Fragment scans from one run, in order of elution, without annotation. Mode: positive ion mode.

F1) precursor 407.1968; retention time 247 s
70.0256 (1), 84.0435 (1), 86.0619 (1), 110.0390 (1), 116.0421 (1), 120.0504 (2), 130.9726 (1), 164.9591 (1), 169.0514 (1), 170.0327 (1), 178.1105 (1), 185.0461 (1), 211.1016 (2), 212.1071 (1), 213.0430 (1), 213.1095 (1), 215.1193 (1), 263.0687 (1), 266.1126 (1), 280.1357 (1), 285.1310 (1), 308.1152 (1), 310.1800 (2), 321.1293 (1), 322.1256 (1), 333.1559 (1), 338.1756 (2), 339.1700 (1), 350.1208 (1), 351.1324 (14), 352.1335 (3), 369.1924 (1), 405.2102 (1), 405.2523 (3), 407.1967 (100)

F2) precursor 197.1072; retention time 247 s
70.0266 (53), 72.0423 (13), 83.9794 (5), 98.0264 (69), 100.0410 (13), 106.9762 (5), 109.0455 (6), 124.0821 (43), 134.0560 (6), 137.0441 (9), 141.1114 (21), 142.9236 (6), 153.0453 (14), 154.0474 (100), 155.0511 (13), 169.1084 (28), 180.0793 (5), 197.1077 (72)

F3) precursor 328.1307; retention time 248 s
202.0761 (3), 208.0795 (8), 209.0854 (4), 215.0877 (10), 217.0872 (4), 220.0805 (3), 221.0849 (3), 222.0943 (2), 227.0899 (13), 228.0953 (5), 229.0858 (9), 232.0912 (4), 234.0965 (4), 236.0948 (3), 238.0922 (59), 239.0975 (11), 245.1017 (26), 246.1070 (5), 247.0994 (6), 250.0936 (6), 257.1027 (24), 258.1096 (7), 259.0998 (31), 266.1073 (5), 268.1054 (90), 269.1092 (9), 275.1139 (18), 277.1125 (6), 280.1078 (13), 282.0882 (5), 284.1056 (3), 287.1147 (8), 289.1132 (14), 298.1181 (100), 299.1227 (5), 310.0855 (8)

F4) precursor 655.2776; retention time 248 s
70.0277 (1), 116.0407 (2), 120.0508 (1), 147.0477 (1), 169.1098 (1), 183.1274 (3), 195.0907 (1), 197.1064 (1), 199.0880 (1), 211.1245 (2), 213.1400 (1), 215.1207 (1), 217.1140 (1), 227.0906 (1), 229.1368 (3), 230.1395 (1), 244.1118 (5), 245.0999 (1), 261.1104 (1), 266.1127 (1), 280.1289 (1), 283.1298 (1), 301.1538 (3), 302.1604 (1), 308.1290 (1), 310.1970 (1), 326.1991 (1), 329.1493 (2), 330.1560 (1), 426.2076 (1), 596.2615 (3), 597.2690 (1), 655.2766 (100)

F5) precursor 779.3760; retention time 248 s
70.0269 (1), 115.0559 (1), 183.1261 (1), 185.0495 (1), 198.1018 (2), 213.0480 (2), 226.1009 (12), 227.1003 (1), 229.1362 (3), 244.1114 (1), 258.0919 (1), 280.1306 (69), 281.1339 (13), 282.1370 (2), 308.1268 (100), 309.1305 (22), 310.1321 (2), 326.1934 (2), 355.1528 (5), 357.1672 (2), 375.1790 (2), 455.2101 (2), 472.2358 (16), 473.2385 (5)

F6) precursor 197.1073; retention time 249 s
70.0264 (27), 72.0424 (7), 95.0529 (5), 98.0268 (35), 100.0438 (6), 109.0456 (4), 124.0831 (44), 124.9910 (4), 126.0484 (4), 137.0461 (4), 141.1107 (13), 152.0812 (4), 153.0390 (18), 154.0476 (100), 155.0511 (5), 169.1088 (34), 195.0863 (4), 197.1064 (31)

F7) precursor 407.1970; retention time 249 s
70.0264 (2), 86.0619 (2), 102.0236 (1), 110.0403 (2), 116.0387 (3), 120.0509 (6), 144.0163 (2), 147.0266 (2), 153.9903 (2), 169.1119 (2), 183.1226 (2), 185.0459 (2), 195.0902 (1), 215.1217 (2), 227.0836 (2), 235.0985 (2), 240.0626 (1), 242.0978 (1), 257.1140 (2), 266.1070 (1), 267.0774 (2), 274.0653 (1), 280.1270 (2), 282.1452 (2), 298.1207 (2), 301.1104 (4), 310.1791 (2), 322.1234 (3), 335.1405 (2), 345.1467 (1), 351.1320 (19), 352.1390 (3), 400.1681 (2), 405.2156 (6), 405.2513 (7), 407.1977 (100)

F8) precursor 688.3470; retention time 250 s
70.0261 (3), 116.0397 (8), 183.1270 (39), 184.1294 (5), 211.1242 (34), 212.1280 (5), 215.1189 (1), 229.1363 (10), 230.0950 (1), 230.1373 (1), 240.0598 (4), 244.1135 (1), 250.0446 (3), 268.0566 (11), 269.0590 (2), 326.1959 (18), 327.1982 (3), 335.1396 (100), 336.1429 (25), 337.1461 (3), 363.1356 (44), 364.1391 (12), 365.1424 (1), 460.1924 (10), 461.1954 (3)

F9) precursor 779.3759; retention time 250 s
70.0273 (2), 86.0606 (2), 167.0365 (1), 183.1262 (2), 185.0471 (1), 198.1047 (2), 211.1231 (2), 213.0480 (2), 226.1006 (12), 227.1023 (2), 229.1019 (2), 229.1380 (5), 230.1003 (2), 244.1124 (2), 263.1213 (1), 273.1125 (2), 280.1304 (68), 281.1330 (14), 282.1367 (1), 308.1271 (100), 309.1302 (23), 310.1331 (3), 326.1939 (2), 355.1517 (7), 356.1596 (2), 357.1659 (2), 375.1805 (2), 388.1427 (4), 389.1484 (1), 454.2211 (1), 455.2146 (2), 472.2363 (15), 473.2394 (5), 474.2400 (1), 501.2387 (1)

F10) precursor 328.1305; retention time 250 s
208.0813 (12), 209.0842 (4), 215.0867 (6), 216.0960 (3), 217.0862 (5), 222.0947 (4), 227.0894 (12), 228.0953 (3), 229.0876 (8), 230.0901 (4), 232.0911 (4), 238.0929 (45), 239.0984 (6), 244.1121 (4), 245.1010 (24), 246.1085 (5), 247.0968 (5), 248.0953 (3), 257.1014 (22), 258.1088 (10), 259.0991 (24), 260.1042 (5), 266.1088 (4), 268.1053 (71), 269.1089 (12), 275.1146 (20), 277.1091 (7), 280.1062 (7), 282.0884 (3), 287.1141 (8), 289.1119 (13), 296.1214 (3), 298.1179 (100), 299.1217 (7), 310.0833 (3), 326.1422 (3)

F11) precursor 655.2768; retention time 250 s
70.0263 (6), 86.0633 (2), 116.0399 (5), 120.0510 (2), 147.0495 (4), 155.0579 (2), 169.1109 (3), 183.1275 (2), 197.1066 (3), 211.1248 (3), 213.1385 (1), 215.1188 (1), 217.1018 (2), 226.1037 (1), 227.0879 (2), 229.1352 (10), 230.0971 (2), 244.1120 (12), 245.1027 (4), 263.1238 (4), 280.1323 (3), 308.1275 (3), 309.1295 (1), 310.2022 (3), 314.1157 (2), 344.1771 (1), 360.1827 (6), 409.1599 (1), 430.1914 (4), 440.2407 (1), 596.2658 (4), 597.2621 (2), 652.3401 (3), 653.3170 (1), 653.3463 (1), 655.2762 (100)

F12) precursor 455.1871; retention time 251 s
70.0257 (1), 120.0498 (1), 167.0363 (10), 168.0389 (1), 185.0488 (25), 186.0521 (4), 195.0350 (8), 212.0622 (8), 213.0466 (23), 214.0511 (4), 224.0639 (2), 250.0820 (2), 262.1197 (4), 263.1239 (1), 278.0760 (1), 280.1302 (100), 281.1335 (24), 282.1360 (3), 296.0905 (27), 297.0934 (7), 308.1266 (8), 309.1286 (2), 324.0865 (4)

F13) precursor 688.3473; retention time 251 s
70.0260 (3), 116.0404 (9), 183.1270 (40), 184.1299 (5), 211.1241 (33), 212.1280 (7), 215.1186 (2), 222.0480 (1), 229.1357 (12), 230.0941 (1), 240.0599 (4), 244.1113 (1), 245.1120 (1), 250.0453 (1), 268.0563 (11), 269.0600 (1), 326.1958 (13), 327.1976 (3), 335.1395 (100), 336.1428 (21), 337.1460 (3), 340.1665 (1), 363.1361 (41), 364.1381 (13), 365.1418 (2), 460.1933 (10), 461.1972 (3)

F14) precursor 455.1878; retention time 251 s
110.0405 (1), 116.0402 (2), 120.0511 (2), 167.0366 (10), 168.0396 (2), 185.0486 (25), 186.0516 (3), 195.0344 (6), 196.0384 (1), 212.0618 (10), 213.0461 (21), 214.0489 (4), 223.0267 (1), 224.0637 (2), 262.1184 (4), 278.0797 (1), 280.1299 (100), 281.1334 (30), 282.1382 (2), 296.0897 (20), 297.0915 (5), 308.1254 (5), 309.1274 (1), 324.0865 (4)

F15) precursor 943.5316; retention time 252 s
129.0257 (13), 140.9908 (24), 147.0394 (15), 149.1059 (7), 159.0041 (14), 163.0361 (7), 175.1252 (7), 177.0164 (7), 177.1412 (10), 189.1420 (8), 201.1421 (7), 203.1585 (17), 207.1538 (7), 215.1588 (8), 217.1744 (11), 219.1566 (7), 221.1702 (9), 229.1362 (10), 229.1794 (6), 233.1711 (7), 245.1738 (6), 247.1879 (9), 305.0732 (9), 315.2550 (7), 365.3110 (6), 383.3199 (8), 405.3437 (15), 423.3552 (100), 424.3593 (38), 425.3606 (9), 441.3673 (92), 442.3694 (35), 443.3748 (6), 581.3810 (6), 599.3964 (14), 600.3965 (8)

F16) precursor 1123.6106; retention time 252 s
227.0843 (9), 229.1016 (8), 295.1521 (56), 296.1558 (11), 314.1747 (15), 342.1715 (9), 344.1719 (61), 345.1741 (9), 392.2107 (63), 393.2119 (13), 427.2609 (6), 454.2236 (12), 455.2115 (7), 455.2620 (12), 472.2351 (31), 473.2396 (9), 486.2675 (5), 511.2892 (35), 512.2904 (11), 539.2838 (100), 540.2867 (28), 541.2890 (6), 583.3224 (58), 584.3272 (20), 585.3277 (8), 624.3707 (8), 652.3711 (79), 653.3717 (37), 654.3795 (7), 669.3936 (8), 780.4307 (29), 781.4377 (13), 926.5059 (17), 927.5103 (6), 1120.5516 (13), 1121.5520 (8)

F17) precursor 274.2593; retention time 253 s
70.0280 (3), 88.0402 (11), 89.0441 (1), 91.0200 (3), 95.0517 (1), 102.0574 (6), 103.0243 (1), 105.0373 (2), 106.0540 (8), 107.0566 (1), 130.9745 (2), 144.0176 (1), 155.0611 (1), 156.0375 (1), 161.0482 (1), 205.0784 (2), 230.2294 (4), 256.2478 (19), 257.2516 (4), 274.2595 (100)

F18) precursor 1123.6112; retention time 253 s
70.0264 (10), 227.0859 (13), 229.1367 (9), 247.1147 (11), 295.1532 (70), 296.1553 (11), 314.1720 (17), 342.1714 (15), 344.1729 (72), 345.1760 (9), 392.2107 (67), 393.2169 (15), 417.1788 (8), 454.2233 (15), 455.2578 (17), 472.2376 (46), 473.2402 (8), 486.2689 (7), 511.2905 (30), 512.2891 (8), 539.2816 (100), 540.2875 (24), 583.3240 (59), 584.3302 (25), 585.3305 (11), 652.3716 (84), 653.3773 (25), 654.3793 (9), 780.4316 (30), 781.4506 (27), 782.4629 (7), 926.5054 (47), 927.5013 (26), 928.5146 (11), 1120.5588 (21), 1121.5583 (13)

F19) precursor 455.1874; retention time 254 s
70.0278 (3), 116.0388 (5), 120.0503 (9), 130.9726 (6), 148.9861 (13), 150.9856 (4), 157.0810 (4), 158.0350 (4), 166.9563 (4), 167.0367 (7), 175.0974 (3), 183.1288 (7), 185.0492 (41), 188.1218 (4), 195.0332 (8), 211.1610 (5), 212.0532 (4), 213.0480 (25), 215.1234 (4), 223.0290 (6), 235.0865 (4), 251.1127 (5), 253.1278 (4), 280.1305 (100), 281.1302 (21), 282.1347 (4), 294.1273 (4), 296.0916 (4), 298.1075 (4), 310.1736 (5), 321.1522 (5), 344.0960 (3), 453.1839 (4), 453.2471 (5)

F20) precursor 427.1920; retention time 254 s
120.0532 (1), 130.9741 (1), 167.0360 (12), 167.0919 (1), 168.0393 (1), 185.0489 (34), 186.0517 (4), 195.0345 (10), 212.0617 (7), 213.0459 (23), 214.0501 (4), 215.1215 (2), 224.0606 (3), 250.0832 (1), 252.0607 (5), 262.1169 (6), 263.1177 (1), 268.0935 (5), 280.1303 (100), 281.1330 (23), 282.1357 (3), 308.1266 (6), 309.1299 (1)

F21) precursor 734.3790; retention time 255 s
70.0264 (9), 86.0611 (2), 115.0055 (4), 116.0412 (9), 120.0504 (5), 130.9737 (6), 136.0479 (33), 137.0512 (4), 183.1277 (17), 206.0363 (3), 211.1250 (11), 215.1202 (4), 217.1144 (43), 218.1171 (6), 229.1364 (100), 230.1407 (5), 245.1117 (46), 246.1157 (7), 263.1254 (11), 264.0968 (6), 264.1266 (3), 273.1200 (27), 292.0948 (8), 301.1182 (28), 326.1961 (3), 360.1820 (23), 361.1869 (6), 375.1819 (11), 391.2040 (3), 398.1763 (20), 439.2829 (8), 472.2388 (15), 473.2440 (4), 620.2113 (3), 622.0273 (10), 644.0102 (17)

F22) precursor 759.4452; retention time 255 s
70.0261 (2), 120.0497 (5), 126.0248 (2), 160.0872 (12), 167.0931 (4), 195.0918 (4), 217.1139 (11), 227.0856 (7), 229.1358 (10), 244.1105 (4), 245.1134 (15), 259.1660 (15), 260.1671 (5), 279.1564 (7), 287.1618 (15), 288.1637 (4), 326.1962 (2), 342.1720 (7), 344.1714 (15), 345.1735 (3), 360.1830 (9), 376.2147 (19), 377.2173 (4), 391.2007 (37), 392.2060 (12), 473.2720 (100), 474.2743 (31), 475.2815 (5), 491.2430 (2), 588.3061 (5), 648.3160 (5), 649.3149 (2), 659.3087 (6), 660.3060 (3), 756.3605 (48), 757.3644 (26)

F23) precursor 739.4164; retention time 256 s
70.0266 (8), 116.0378 (1), 136.0462 (1), 183.1264 (14), 184.1317 (1), 188.0235 (3), 206.0361 (3), 211.1237 (9), 212.1278 (1), 215.1189 (1), 217.1053 (1), 229.1368 (100), 230.1399 (12), 231.1399 (2), 264.0977 (2), 265.1386 (2), 273.1203 (31), 274.1224 (6), 292.0958 (5), 293.0980 (1), 301.1170 (34), 302.1193 (6), 308.1842 (1), 326.1973 (1), 360.1815 (1), 391.1989 (3), 398.1744 (14), 399.1776 (4), 439.2863 (7), 440.2889 (2), 473.2717 (2), 511.2627 (3), 512.2637 (1), 644.0119 (6), 645.0080 (1)

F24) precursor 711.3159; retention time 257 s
70.0277 (4), 86.0612 (2), 116.0412 (1), 120.0496 (2), 129.0750 (1), 148.9874 (2), 169.1094 (1), 183.1268 (6), 201.1032 (2), 211.1247 (3), 215.1176 (3), 226.1013 (2), 227.0825 (2), 229.1368 (44), 230.0960 (2), 230.1378 (8), 231.0688 (1), 244.1149 (3), 245.0954 (2), 263.1203 (4), 308.0909 (100), 309.0938 (22), 310.0986 (3), 310.1809 (2), 336.0873 (34), 337.0915 (10), 338.0935 (2), 360.1815 (6), 377.2129 (2), 391.1996 (4), 473.2686 (2), 483.1567 (3), 484.1602 (3), 583.3151 (2), 697.3661 (1), 708.3683 (1)

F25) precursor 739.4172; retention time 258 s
70.0261 (10), 115.0069 (2), 116.0398 (3), 150.9805 (3), 183.1269 (21), 184.1301 (4), 188.0226 (6), 206.0364 (4), 211.1232 (12), 212.1306 (3), 215.1172 (3), 229.1361 (100), 230.1007 (3), 230.1399 (13), 231.1382 (3), 244.1144 (5), 245.0977 (3), 261.1080 (2), 273.1200 (28), 274.1221 (5), 301.1166 (36), 302.1200 (9), 326.1961 (4), 341.1765 (2), 342.2300 (2), 391.2025 (5), 392.2049 (3), 398.1766 (15), 399.1777 (8), 439.2852 (7), 440.2885 (4), 473.2743 (7), 474.2708 (2), 622.0228 (2), 644.0114 (18), 645.0091 (4)

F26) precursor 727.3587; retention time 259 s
70.0259 (2), 116.0395 (8), 130.9729 (1), 183.1267 (38), 184.1301 (4), 211.1243 (41), 212.1272 (8), 229.1371 (6), 244.1139 (1), 261.0609 (3), 279.0727 (2), 289.0583 (3), 307.0689 (9), 308.0735 (1), 326.1960 (25), 327.1979 (5), 328.2054 (1), 374.1523 (100), 375.1550 (25), 376.1590 (3), 402.1484 (35), 403.1517 (12), 404.1537 (2), 499.2026 (7), 500.2079 (4), 612.2916 (2)

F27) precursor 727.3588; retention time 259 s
70.0263 (3), 86.0604 (1), 116.0399 (7), 183.1271 (39), 184.1299 (4), 211.1245 (36), 212.1287 (6), 229.1363 (6), 230.1390 (1), 261.0616 (3), 279.0739 (2), 289.0602 (3), 307.0711 (10), 308.0734 (2), 326.1955 (18), 327.2007 (4), 374.1526 (100), 375.1551 (23), 376.1603 (4), 402.1489 (34), 403.1528 (10), 499.2029 (6), 500.2097 (2), 612.2930 (2)

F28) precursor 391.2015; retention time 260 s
86.0631 (4), 105.0353 (4), 110.0375 (4), 120.0490 (5), 130.9755 (4), 148.9875 (5), 149.0681 (4), 165.0352 (4), 169.1141 (4), 190.1401 (5), 197.1069 (7), 217.1129 (7), 333.1503 (4), 373.1884 (4), 389.2104 (100), 391.2001 (73)

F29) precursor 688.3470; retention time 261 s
70.0263 (5), 116.0402 (10), 183.1268 (59), 184.1297 (8), 211.1246 (58), 212.1273 (9), 229.1366 (8), 230.1403 (1), 250.0449 (7), 251.0476 (1), 268.0569 (28), 269.0598 (5), 279.0740 (2), 326.1960 (21), 327.2003 (5), 335.1396 (100), 336.1422 (24), 337.1453 (2), 363.1364 (62), 364.1391 (17), 365.1408 (2), 460.1926 (15), 461.1971 (4), 573.2813 (3)

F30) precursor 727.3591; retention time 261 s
70.0269 (3), 116.0399 (6), 183.1266 (43), 184.1291 (3), 211.1243 (41), 212.1285 (6), 229.1368 (6), 261.0644 (2), 275.0977 (1), 279.0732 (1), 289.0577 (2), 307.0706 (10), 308.0723 (2), 326.1955 (20), 327.1997 (4), 374.1527 (100), 375.1552 (26), 376.1588 (3), 402.1485 (41), 403.1505 (10), 404.1524 (2), 499.2054 (7), 500.2086 (3), 612.2897 (2)

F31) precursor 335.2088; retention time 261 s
72.0428 (4), 79.0166 (5), 120.0503 (5), 130.9733 (10), 145.0771 (7), 150.9833 (5), 174.1032 (29), 175.1130 (6), 220.1140 (29), 221.1183 (5), 264.1015 (5), 317.1947 (10), 333.1573 (9), 333.1943 (9), 335.2082 (100)

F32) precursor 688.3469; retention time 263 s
70.0266 (6), 116.0399 (12), 183.1267 (61), 184.1296 (9), 211.1243 (52), 212.1271 (8), 229.1359 (8), 230.1412 (1), 250.0446 (8), 251.0481 (1), 267.0714 (1), 268.0569 (35), 269.0602 (4), 279.0751 (2), 326.1957 (18), 327.1991 (4), 335.1395 (100), 336.1425 (24), 337.1436 (2), 363.1358 (54), 364.1385 (15), 365.1409 (2), 460.1928 (10), 461.1944 (3), 573.2816 (2)

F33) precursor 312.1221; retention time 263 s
140.0221 (4), 167.0364 (70), 168.0395 (8), 181.0529 (4), 185.0488 (100), 186.0521 (13), 194.0502 (3), 195.0341 (12), 196.0377 (1), 213.0463 (28), 214.0492 (3), 221.0877 (1), 248.1016 (19), 249.1036 (3), 266.1133 (63), 267.1166 (7), 312.1216 (3)

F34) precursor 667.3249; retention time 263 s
70.0272 (2), 167.0366 (3), 185.0487 (2), 213.0477 (5), 215.1204 (1), 229.1367 (4), 263.1234 (2), 264.0977 (100), 265.1008 (22), 266.1049 (3), 280.1289 (2), 292.0944 (100), 293.0981 (21), 294.0979 (3), 295.1523 (2), 308.1261 (1), 360.1839 (3), 376.2122 (1), 473.2716 (5)

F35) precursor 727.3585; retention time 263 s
70.0259 (3), 116.0402 (8), 183.1273 (37), 184.1317 (5), 211.1251 (42), 212.1285 (5), 229.1378 (8), 244.1109 (1), 257.0864 (1), 261.0605 (3), 279.0727 (3), 289.0590 (3), 307.0697 (9), 308.0747 (1), 326.1961 (21), 327.1984 (5), 374.1526 (100), 375.1554 (27), 376.1604 (4), 377.2135 (2), 402.1491 (38), 403.1527 (13), 404.1532 (2), 499.2061 (8), 500.2053 (3), 612.2860 (1), 613.3037 (1)

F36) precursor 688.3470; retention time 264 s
70.0263 (7), 116.0400 (11), 183.1269 (59), 184.1301 (7), 211.1241 (48), 212.1277 (7), 229.1368 (8), 230.1398 (1), 250.0442 (8), 251.0491 (2), 268.0565 (33), 269.0597 (5), 279.0732 (2), 326.1961 (17), 327.1975 (3), 335.1393 (100), 336.1424 (23), 337.1463 (3), 363.1354 (55), 364.1389 (15), 365.1411 (1), 460.1916 (12), 461.1950 (3), 545.2820 (1), 573.2789 (2), 579.2761 (2)

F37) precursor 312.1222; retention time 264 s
140.0224 (5), 167.0361 (67), 168.0394 (9), 181.0541 (4), 185.0486 (100), 186.0517 (11), 194.0489 (4), 195.0338 (10), 196.0382 (1), 213.0460 (29), 214.0504 (4), 248.1014 (16), 249.1039 (2), 266.1131 (59), 267.1162 (6), 268.1194 (1), 312.1213 (3)

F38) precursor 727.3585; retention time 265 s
70.0268 (6), 86.0604 (2), 116.0397 (7), 150.9828 (2), 169.1117 (1), 183.1267 (36), 184.1291 (6), 200.1171 (1), 211.1243 (36), 212.1270 (8), 225.1424 (4), 229.1358 (8), 230.1404 (1), 244.1114 (2), 261.0626 (1), 263.1229 (1), 279.0748 (1), 289.0588 (3), 307.0701 (8), 308.0731 (1), 326.1957 (18), 327.1982 (5), 350.1998 (1), 374.1526 (100), 375.1550 (27), 376.1584 (4), 402.1484 (43), 403.1508 (13), 404.1571 (2), 499.2043 (7), 500.2020 (3), 612.2863 (1), 613.2962 (1), 622.0316 (2)

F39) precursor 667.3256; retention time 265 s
70.0269 (4), 120.0518 (3), 130.9716 (1), 150.9799 (1), 167.0361 (2), 185.0504 (3), 195.0350 (1), 195.0914 (2), 212.0845 (1), 213.0450 (4), 215.1199 (2), 217.1153 (5), 229.1362 (4), 245.1108 (6), 263.1243 (4), 264.0973 (100), 265.1015 (16), 266.1036 (2), 279.1558 (5), 280.1266 (3), 280.1577 (1), 292.0945 (88), 293.0977 (26), 294.1022 (2), 295.1519 (23), 296.1543 (2), 308.1234 (2), 314.1746 (4), 326.1984 (1), 360.1812 (7), 376.2116 (7), 377.2156 (1), 392.2089 (5), 393.2111 (1), 473.2702 (28), 474.2747 (5)

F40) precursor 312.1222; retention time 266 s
140.0220 (4), 167.0363 (73), 168.0395 (10), 181.0538 (5), 185.0487 (100), 186.0518 (12), 194.0500 (4), 195.0344 (10), 212.0893 (1), 213.0466 (27), 214.0498 (2), 221.0896 (2), 248.1018 (14), 249.1004 (2), 266.1137 (44), 267.1165 (6), 268.0822 (9), 269.0854 (1), 312.1222 (3)

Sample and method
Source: Staphylococcus sp.
MS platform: impact HD
Preparation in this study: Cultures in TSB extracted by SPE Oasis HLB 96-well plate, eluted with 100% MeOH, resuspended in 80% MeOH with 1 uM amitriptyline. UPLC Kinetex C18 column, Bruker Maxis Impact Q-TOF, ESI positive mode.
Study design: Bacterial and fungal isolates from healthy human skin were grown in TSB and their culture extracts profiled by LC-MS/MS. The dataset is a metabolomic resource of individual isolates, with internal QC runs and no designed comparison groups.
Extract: SPE HLB, 100% MeOH elution
Setting: human skin isolate
Medium: TSB
Material: culture extract of skin isolate
Title: Human Skin Microbiome Isolates
